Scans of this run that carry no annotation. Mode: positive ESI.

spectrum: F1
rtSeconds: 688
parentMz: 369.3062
mz: [102.0601, 119.0912, 147.1239, 175.1371, 185.0055, 187.1628, 284.9828, 285.9916, 339.0045]
intensity: [75, 64, 79, 65, 62, 100, 82, 94, 22]

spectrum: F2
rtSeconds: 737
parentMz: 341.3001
mz: [95.0746, 95.0808, 95.0870, 95.0932, 95.0994, 97.0854, 97.0917, 97.0980, 97.1042, 109.1139, 155.1420, 161.0673, 227.0114, 268.8875]
intensity: [34, 87, 97, 57, 26, 63, 97, 79, 34, 74, 84, 100, 49, 33]

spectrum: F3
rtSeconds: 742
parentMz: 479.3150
mz: [140.1445, 163.0319, 235.1597, 256.0371, 315.0950, 337.1244, 345.2542, 353.2301, 353.3375, 362.2272, 396.8510, 411.4057, 417.2231, 442.1290]
intensity: [52, 72, 60, 61, 59, 71, 53, 67, 47, 33, 29, 48, 64, 100]

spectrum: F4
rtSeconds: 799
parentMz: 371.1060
mz: [117.0760, 159.0424, 169.9896, 267.9718, 285.0257]
intensity: [39, 11, 90, 58, 100]

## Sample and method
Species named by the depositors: Fungi
Instrument: micrOTOF
Preparation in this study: Crude extracts of fungal pure cultures analysed by UPLC-HR-ESI-MS/MS on a micrOTOF instrument.
Method: UPLC-HR-ESI-MS/MS micrOTOF
Material: crude extract of pure culture
Setting: root endosphere of plants, Europe
Project: Metabolomics-based chemotaxonomy of root endophytic fungi - UPLC-HR-ESI-MS/MS dataset
Tags: Endophytes, Fungi
